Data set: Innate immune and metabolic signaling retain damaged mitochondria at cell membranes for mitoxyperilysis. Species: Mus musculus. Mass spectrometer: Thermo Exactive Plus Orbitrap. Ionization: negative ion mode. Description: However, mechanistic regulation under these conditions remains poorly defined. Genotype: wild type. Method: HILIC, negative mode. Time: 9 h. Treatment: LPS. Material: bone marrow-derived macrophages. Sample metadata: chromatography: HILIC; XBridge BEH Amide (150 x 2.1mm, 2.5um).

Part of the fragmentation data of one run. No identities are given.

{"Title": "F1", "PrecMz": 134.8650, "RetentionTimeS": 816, "masses": [134.8655,126.0310,108.0204,92.0254], "heights": [100,2,4,8]}

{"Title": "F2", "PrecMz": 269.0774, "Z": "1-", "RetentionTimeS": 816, "masses": [269.0785,137.0362,137.0314,136.0347,136.0286,135.0314], "heights": [42,16,4,34,9,100]}

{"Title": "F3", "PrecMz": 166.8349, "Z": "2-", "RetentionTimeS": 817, "masses": [166.8355,148.9733,91.6337], "heights": [100,3,1]}

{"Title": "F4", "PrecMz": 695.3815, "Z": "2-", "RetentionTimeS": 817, "masses": [1355.7863,1011.4011,860.6135,737.3274,537.5064,536.5032,509.3681,462.9781,444.1502,421.5212,341.4127,291.0920,290.0884,262.0932,255.2348,202.0723,197.5446,179.0556,170.4639,170.0464,168.0667,154.0512,150.0561,144.2223,143.0352,142.0509,138.0562,126.0563,125.0244,119.0350,115.0398,113.0246,112.0404,109.0297,101.0245,100.0405], "heights": [9,3,5,3,4,12,3,3,3,3,3,19,100,12,3,6,3,3,3,4,4,6,4,3,5,19,5,11,4,13,3,19,6,3,27,14]}

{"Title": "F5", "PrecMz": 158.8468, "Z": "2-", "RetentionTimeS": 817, "masses": [158.8469,115.0766,97.0659], "heights": [100,1,3]}

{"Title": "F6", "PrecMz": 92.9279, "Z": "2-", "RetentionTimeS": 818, "masses": [106.2666,103.9124,101.1679,96.5722,92.9280,90.5351,81.8367,79.5888,78.8520,78.5144,77.6085,70.8089,54.9301], "heights": [1,1,1,1,100,1,1,1,1,1,1,1,1]}

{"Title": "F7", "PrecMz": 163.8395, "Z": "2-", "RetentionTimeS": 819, "masses": [164.8367,163.8398], "heights": [3,100]}

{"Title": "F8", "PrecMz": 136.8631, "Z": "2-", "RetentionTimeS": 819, "masses": [136.8629,93.0344,59.3580,59.3564], "heights": [100,1,1,1]}

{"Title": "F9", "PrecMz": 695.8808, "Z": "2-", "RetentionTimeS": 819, "masses": [1305.6724,1302.8154,954.2333,694.2173,608.0210,575.0502,378.5713,341.3217,291.0918,290.0885,266.1967,262.0935,258.4136,252.4767,238.9789,237.8723,223.3063,202.1976,202.0726,193.4041,181.1338,168.0669,166.3949,154.3076,154.0511,143.0351,142.0510,126.0561,125.0243,121.8480,119.0351,113.0245,112.0403,106.7064,101.0244,100.0404], "heights": [6,5,6,5,5,5,5,5,8,100,4,10,5,5,4,4,4,5,5,4,4,7,4,4,4,7,15,20,8,4,6,24,4,4,32,9]}

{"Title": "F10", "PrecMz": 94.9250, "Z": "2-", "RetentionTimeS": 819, "masses": [104.2635,104.1935,94.9251,91.4298,87.4578,86.2048,84.9616,79.9572,78.9308,78.3484,77.0774,76.9697,62.8681,60.4743,56.9987,53.3097], "heights": [1,1,100,1,1,1,1,22,1,1,1,3,1,1,1,1]}

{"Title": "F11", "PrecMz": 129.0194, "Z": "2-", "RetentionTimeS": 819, "masses": [129.0194,85.0293,59.0133], "heights": [10,100,3]}

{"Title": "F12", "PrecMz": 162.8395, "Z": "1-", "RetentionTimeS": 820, "masses": [162.8392], "heights": [100]}

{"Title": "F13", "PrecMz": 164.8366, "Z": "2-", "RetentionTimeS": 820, "masses": [164.8371], "heights": [100]}

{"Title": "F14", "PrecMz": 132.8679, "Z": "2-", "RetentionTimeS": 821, "masses": [132.8680], "heights": [100]}

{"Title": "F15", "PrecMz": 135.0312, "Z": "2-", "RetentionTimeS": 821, "masses": [135.0314,126.0309,108.0204,92.0253], "heights": [100,4,8,16]}

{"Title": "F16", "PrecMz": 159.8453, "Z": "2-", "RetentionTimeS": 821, "masses": [160.8422,159.8453], "heights": [8,100]}

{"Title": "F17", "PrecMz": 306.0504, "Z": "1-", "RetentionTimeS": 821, "masses": [270.0812,268.0774,136.0347,136.0285,135.0314], "heights": [3,100,38,9,41]}

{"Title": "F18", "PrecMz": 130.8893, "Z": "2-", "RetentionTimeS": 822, "masses": [130.8894,113.0246,87.0450], "heights": [100,1,8]}

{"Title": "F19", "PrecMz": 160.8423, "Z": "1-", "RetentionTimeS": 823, "masses": [160.8423], "heights": [100]}

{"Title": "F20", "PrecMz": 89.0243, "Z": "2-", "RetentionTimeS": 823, "masses": [89.0243,87.0086,71.0135], "heights": [100,2,2]}

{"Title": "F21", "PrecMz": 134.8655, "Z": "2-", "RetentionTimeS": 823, "masses": [134.8655,92.0254], "heights": [100,1]}

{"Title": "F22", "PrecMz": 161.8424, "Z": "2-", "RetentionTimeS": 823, "masses": [161.8424,119.0364], "heights": [100,5]}

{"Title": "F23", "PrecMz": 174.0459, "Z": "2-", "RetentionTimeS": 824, "masses": [193.4196,182.6609,168.8204,139.3041,128.6821,128.6578,117.8592,98.1513,90.7285,74.5447,70.5181,67.5274,61.4055,60.3421], "heights": [100,100,98,96,99,94,92,97,85,85,79,87,89,74]}

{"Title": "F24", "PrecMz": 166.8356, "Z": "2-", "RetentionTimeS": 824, "masses": [166.8355,148.9734], "heights": [100,2]}

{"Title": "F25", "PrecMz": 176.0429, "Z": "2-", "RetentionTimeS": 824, "masses": [151.7186,142.7294,135.1482,130.8834,127.8258,112.0210,103.3274,86.6873,82.9691,77.4824,69.4907,59.8870,57.7607,50.1374], "heights": [100,93,90,86,95,95,81,85,94,79,88,82,78,78]}

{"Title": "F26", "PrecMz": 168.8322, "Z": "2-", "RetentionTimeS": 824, "masses": [168.8325,126.9037], "heights": [100,1]}

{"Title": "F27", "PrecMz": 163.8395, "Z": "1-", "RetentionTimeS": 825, "masses": [163.8397], "heights": [100]}

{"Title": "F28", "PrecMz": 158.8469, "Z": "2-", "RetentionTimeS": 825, "masses": [158.8469,115.0766,97.0659,91.6338], "heights": [100,1,1,1]}

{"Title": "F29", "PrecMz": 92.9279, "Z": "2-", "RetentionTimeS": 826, "masses": [104.6363,104.6325,94.9437,92.9280,82.0713,67.5271,59.0885,55.6546,50.9782,50.4574], "heights": [1,1,1,100,1,1,1,1,1,1]}

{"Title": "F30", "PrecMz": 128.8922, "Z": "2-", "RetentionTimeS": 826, "masses": [128.8923,85.0293,59.0132], "heights": [100,41,1]}

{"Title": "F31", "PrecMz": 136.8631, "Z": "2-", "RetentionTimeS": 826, "masses": [136.8629,93.0344], "heights": [100,1]}

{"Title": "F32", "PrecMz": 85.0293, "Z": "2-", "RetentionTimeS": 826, "masses": [85.0293,69.7667,65.8882,64.8329,63.9401,60.8307,58.2757,55.7243,54.4895,50.6483], "heights": [100,1,1,2,1,1,1,1,1,1]}

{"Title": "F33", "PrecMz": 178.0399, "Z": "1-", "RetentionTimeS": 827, "masses": [178.0371,168.9644,161.0108,146.1695,136.0153,135.0315,76.9375,62.0054,57.9018,50.9410], "heights": [100,6,8,6,22,8,4,4,4,4]}

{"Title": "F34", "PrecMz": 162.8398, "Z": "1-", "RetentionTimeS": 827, "masses": [162.8393], "heights": [100]}

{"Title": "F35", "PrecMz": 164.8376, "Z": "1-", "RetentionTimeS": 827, "masses": [164.8369], "heights": [100]}

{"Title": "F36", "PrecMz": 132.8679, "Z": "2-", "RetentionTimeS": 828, "masses": [132.8680], "heights": [100]}

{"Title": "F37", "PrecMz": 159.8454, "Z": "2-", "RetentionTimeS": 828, "masses": [160.8423,159.8453], "heights": [10,100]}

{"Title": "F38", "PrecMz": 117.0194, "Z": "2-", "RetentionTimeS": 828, "masses": [117.0194,99.0088,73.0292], "heights": [32,10,100]}

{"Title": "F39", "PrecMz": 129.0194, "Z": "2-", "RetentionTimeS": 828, "masses": [129.0196,111.0451,85.0293], "heights": [9,3,100]}

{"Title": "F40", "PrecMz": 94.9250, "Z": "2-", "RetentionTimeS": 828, "masses": [101.8489,100.2259,97.3665,97.0774,94.9251,91.5124,79.9571,76.9697,70.2492,60.3841,53.4860], "heights": [1,1,1,1,100,1,7,1,1,1,1]}
